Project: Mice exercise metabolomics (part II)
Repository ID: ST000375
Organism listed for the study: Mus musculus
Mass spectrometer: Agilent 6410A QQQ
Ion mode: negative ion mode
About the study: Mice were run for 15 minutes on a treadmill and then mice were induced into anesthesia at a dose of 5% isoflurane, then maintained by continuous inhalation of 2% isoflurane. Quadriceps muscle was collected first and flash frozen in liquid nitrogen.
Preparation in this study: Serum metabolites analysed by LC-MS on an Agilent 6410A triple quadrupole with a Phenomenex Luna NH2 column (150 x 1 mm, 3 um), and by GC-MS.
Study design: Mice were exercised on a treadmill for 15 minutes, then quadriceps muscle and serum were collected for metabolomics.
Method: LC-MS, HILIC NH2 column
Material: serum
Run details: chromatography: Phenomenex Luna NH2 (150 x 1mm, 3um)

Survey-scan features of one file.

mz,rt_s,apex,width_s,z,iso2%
417.077,1010,8.3e2,45,-,-
325.025,1013,1.7e3,10,-,-
272.888,1013,1.3e3,33,-,-
174.961,1013,1.2e3,5,-,-
332.921,1013,9.4e2,44,-,-
311.915,1013,8.6e2,9,-,-
209.940,1014,2.1e3,24,-,-
209.072,1014,8.1e2,11,-,-
173.961,1015,1.5e3,14,-,-
489.283,1015,1.4e3,43,-,-
248.049,1015,9.0e2,37,-,-
134.896,1016,1.6e3,6,-,-
208.075,1016,1.0e3,28,-,-
290.913,1017,8.6e2,10,-,-
233.065,1017,7.7e2,14,-,-
285.104,1018,1.2e3,33,-,-
297.827,1019,1.9e3,13,-,-
283.267,1020,2.4e3,60,-,-
112.939,1020,1.3e3,8,-,-
211.935,1020,1.2e3,9,-,-
477.267,1020,8.2e2,31,-,-
515.287,1020,8.0e2,19,-,-
366.892,1021,1.6e3,9,-,-
314.912,1022,1.3e3,32,-,-
365.896,1022,9.0e2,11,-,-
257.929,1022,8.4e2,10,-,-
174.066,1022,7.9e2,24,-,-
195.814,1023,2.5e3,40,-,-
268.907,1023,1.4e3,34,-,-
444.242,1023,8.6e2,40,-,-
504.283,1023,8.3e2,12,-,-
211.938,1025,1.2e3,13,-,-
119.035,1026,2.6e3,123,-,-
193.056,1026,1.1e3,5,-,-
289.034,1027,1.4e3,12,-,-
195.037,1027,8.6e2,25,-,-
366.897,1028,1.7e3,5,-,-
311.911,1028,1.3e3,19,-,-
174.956,1029,2.6e3,25,-,-
134.900,1029,1.8e3,16,-,-
289.914,1029,1.2e3,29,-,-
337.899,1029,1.1e3,8,-,-
558.067,1029,9.2e2,20,-,-
170.835,1029,9.0e2,7,-,-
259.820,1030,1.1e3,35,-,-
177.042,1030,9.4e2,36,-,-
164.840,1030,8.5e2,20,-,-
417.079,1031,8.4e2,12,-,-
513.296,1031,7.6e2,44,-,-
259.925,1032,8.0e2,5,-,-
270.900,1032,7.7e2,11,-,-
136.940,1033,2.3e3,102,-,-
214.918,1033,1.9e3,24,-,-
209.938,1034,2.5e3,21,-,-
366.890,1034,1.8e3,22,-,-
313.913,1034,7.9e2,17,-,-
274.057,1035,9.1e2,33,-,-
444.248,1035,8.7e2,20,-,-
442.873,1035,8.7e2,49,-,-
261.059,1036,1.9e3,43,-,-
176.049,1036,1.5e3,71,-,-
396.872,1037,1.5e3,42,-,-
289.916,1037,1.2e3,27,-,-
212.936,1037,8.3e2,4,-,-
370.872,1037,8.2e2,37,-,-
290.912,1038,1.1e3,19,-,-
365.895,1038,8.2e2,18,-,-
173.962,1039,1.6e3,20,-,-
297.829,1039,1.3e3,8,-,-
488.287,1039,9.4e2,26,-,-
417.076,1039,9.4e2,12,-,-
155.952,1039,9.1e2,18,-,-
880.024,1039,8.8e2,117,-,-
461.276,1040,1.1e3,20,-,-
209.937,1041,2.6e3,12,-,-
274.054,1041,9.1e2,25,-,-
332.917,1041,9.0e2,33,-,-
444.241,1041,8.0e2,17,-,-
157.129,1042,2.0e3,34,-,-
285.102,1042,1.2e3,8,-,-
449.294,1042,8.9e2,40,-,-
198.961,1042,8.0e2,13,-,-
211.934,1043,1.4e3,23,-,-
248.051,1043,1.1e3,27,-,-
257.928,1043,1.1e3,12,-,-
270.936,1043,1.0e3,10,-,-
505.275,1043,8.9e2,16,-,-
162.842,1044,2.5e3,49,-,-
214.921,1044,1.7e3,13,-,-
314.908,1044,1.2e3,18,-,-
136.943,1045,2.0e3,14,-,-
257.933,1045,1.3e3,14,-,-
160.845,1046,2.6e3,79,-,-
310.905,1046,2.6e3,40,-,-
255.824,1046,2.2e3,12,-,-
297.825,1046,1.8e3,25,-,-
208.074,1046,8.4e2,17,-,-
209.942,1047,2.4e3,14,-,-
325.023,1047,2.0e3,46,-,-
314.913,1047,1.3e3,13,-,-
